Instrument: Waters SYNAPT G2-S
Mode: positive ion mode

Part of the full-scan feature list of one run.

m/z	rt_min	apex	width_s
536.123	5.49	5.0e2	9
195.106	5.49	4.9e2	4
1058.207	5.50	4.7e2	8
752.178	5.50	8.0e2	10
762.152	5.50	4.8e2	2
1131.208	5.52	4.5e2	4
335.315	5.53	5.1e2	15
269.078	5.55	4.6e2	3
836.173	5.56	8.2e2	4
285.315	5.56	7.4e2	3
402.378	5.56	4.7e2	9
258.260	5.56	7.5e2	5
516.202	5.57	5.2e2	3
346.283	5.59	7.4e2	33
388.366	5.59	5.1e2	3
1057.225	5.60	5.2e2	5
611.140	5.61	5.6e2	14
139.112	5.61	5.2e2	6
395.167	5.61	4.4e2	5
550.588	5.61	8.9e2	10
1130.238	5.62	6.9e2	6
762.162	5.62	6.5e2	8
422.162	5.66	5.2e2	9
241.255	5.68	5.3e2	7
768.192	5.68	4.5e2	8
687.147	5.68	6.5e2	21
402.377	5.68	5.1e2	14
612.136	5.68	4.9e2	19
268.242	5.68	4.7e2	9
687.153	5.70	4.7e2	5
343.268	5.70	4.4e2	4
710.153	5.72	6.5e2	7
364.113	5.72	5.4e2	7
1058.208	5.72	6.9e2	9
327.356	5.72	5.1e2	21
1132.218	5.72	4.9e2	13
984.194	5.73	7.5e2	9
768.183	5.73	5.4e2	5
355.043	5.73	7.5e2	13
408.152	5.73	5.8e2	5
910.185	5.76	8.4e2	15
395.161	5.76	4.5e2	13
768.192	5.77	6.4e2	4
183.099	5.77	4.3e2	12
242.265	5.78	8.5e2	29
139.113	5.78	4.7e2	21
324.128	5.80	7.5e2	10
335.316	5.81	5.0e2	10
762.158	5.81	6.8e2	9
333.093	5.81	4.8e2	4
1058.207	5.81	7.6e2	8
280.075	5.81	6.4e2	17
320.092	5.84	5.3e2	11
611.137	5.86	6.7e2	5
269.079	5.86	5.5e2	14
241.256	5.89	8.1e2	6
281.029	5.91	5.6e2	5
570.552	5.93	6.0e2	15
460.442	5.93	5.5e2	8
836.172	5.95	8.3e2	5
1128.239	5.95	5.9e2	3
351.128	5.95	5.7e2	8
395.162	5.95	5.1e2	2
346.282	5.95	7.6e2	6
364.115	5.95	5.4e2	4
338.118	5.95	4.8e2	1
127.065	5.95	4.7e2	2
550.578	5.96	4.5e2	9
596.153	5.96	4.4e2	18
761.168	5.98	9.1e2	4
516.203	5.98	5.7e2	22
360.118	5.98	4.4e2	10
409.167	5.99	6.3e2	21
1132.224	5.99	5.2e2	12
409.171	5.99	5.7e2	5
183.099	5.99	4.4e2	5
180.088	6.02	6.4e2	4
307.111	6.02	4.4e2	4
551.587	6.03	4.5e2	13
352.188	6.04	4.9e2	2
202.165	6.05	6.3e2	12
74.091	6.05	4.6e2	30
332.940	6.05	4.5e2	6
364.113	6.05	8.1e2	23
1058.217	6.05	7.3e2	4
835.162	6.06	8.5e2	5
417.132	6.06	6.3e2	8
402.379	6.06	4.9e2	6
153.102	6.12	6.7e2	9
355.042	6.13	8.1e2	13
124.078	6.13	6.4e2	10
195.108	6.13	5.3e2	13
179.115	6.13	4.7e2	2
224.110	6.13	4.5e2	7
390.139	6.13	4.3e2	9
177.100	6.13	4.3e2	9
1057.198	6.13	8.5e2	8
136.077	6.13	5.1e2	4
150.092	6.15	8.3e2	7
1131.227	6.16	8.8e2	13
307.106	6.16	7.8e2	5
152.059	6.16	7.2e2	9
151.086	6.16	6.7e2	5
241.254	6.16	8.7e2	17
115.949	6.16	4.7e2	8
272.076	6.16	4.9e2	2
192.110	6.16	4.6e2	9
242.265	6.18	6.9e2	10
516.500	6.18	6.6e2	4
611.139	6.19	5.4e2	5
1132.218	6.19	5.3e2	3
506.177	6.19	5.3e2	5
275.084	6.19	5.0e2	3
351.127	6.19	5.0e2	5
324.121	6.20	6.1e2	4
112.079	6.20	5.1e2	2
150.091	6.20	4.9e2	2
335.315	6.21	5.3e2	11
329.080	6.21	5.0e2	31
180.087	6.21	4.9e2	4
375.069	6.21	4.7e2	24
324.129	6.22	6.0e2	4
412.189	6.25	5.3e2	3
166.074	6.25	4.9e2	11
611.132	6.25	4.8e2	4
983.189	6.25	8.8e2	6
155.076	6.25	4.7e2	6
359.094	6.26	6.8e2	8
1131.235	6.26	7.4e2	2
343.269	6.26	5.3e2	10
271.180	6.26	4.7e2	1
268.242	6.26	4.5e2	5
984.205	6.26	7.4e2	1
983.212	6.26	6.7e2	7
395.159	6.26	4.7e2	3
985.196	6.27	6.1e2	10
225.142	6.27	5.4e2	10
281.029	6.27	5.4e2	17
243.115	6.27	4.6e2	6
766.210	6.27	4.6e2	5
338.136	6.29	7.0e2	11
409.169	6.30	8.6e2	6
435.145	6.30	5.7e2	16
327.357	6.30	4.4e2	9
303.085	6.34	5.1e2	8
304.060	6.35	7.5e2	6
128.061	6.35	6.7e2	8
169.085	6.35	5.7e2	9
347.107	6.35	5.1e2	11
910.186	6.36	9.1e2	12
124.066	6.36	4.5e2	12
395.162	6.38	5.2e2	5
417.137	6.38	8.0e2	12
329.079	6.38	5.9e2	12
139.040	6.38	4.4e2	29
153.102	6.39	6.2e2	7
150.091	6.39	5.9e2	6
818.295	6.39	5.0e2	2
241.253	6.39	6.2e2	9
102.084	6.39	6.0e2	45
324.132	6.39	5.9e2	10
164.116	6.39	5.4e2	7
280.075	6.39	5.4e2	10
112.079	6.39	5.2e2	8
280.096	6.42	6.9e2	13
285.312	6.42	7.0e2	15
275.073	6.42	5.9e2	20
338.119	6.43	5.7e2	9
211.128	6.43	5.4e2	7
409.173	6.44	4.5e2	5
768.187	6.47	7.1e2	7
515.195	6.47	5.1e2	6
359.097	6.47	4.7e2	5
297.121	6.47	4.6e2	7
180.088	6.48	6.8e2	7
122.072	6.48	5.5e2	5
550.590	6.49	7.6e2	8
208.081	6.50	7.5e2	14
244.099	6.50	5.2e2	4
181.072	6.50	4.6e2	19
183.099	6.50	7.4e2	4
329.081	6.50	5.7e2	6
400.112	6.50	5.5e2	4
227.075	6.51	6.0e2	2
127.065	6.52	4.5e2	16
359.094	6.53	5.7e2	6
390.137	6.53	4.4e2	9
74.096	6.57	6.4e2	2
432.174	6.57	5.3e2	14
910.242	6.59	7.6e2	16
435.175	6.59	6.4e2	6
355.066	6.59	7.7e2	8
275.104	6.59	5.5e2	4
417.162	6.60	8.3e2	16
1131.296	6.60	7.3e2	5
338.159	6.60	5.6e2	19
139.121	6.60	5.6e2	5
152.069	6.61	9.0e2	5
140.000	6.61	8.0e2	10
208.096	6.61	5.6e2	7
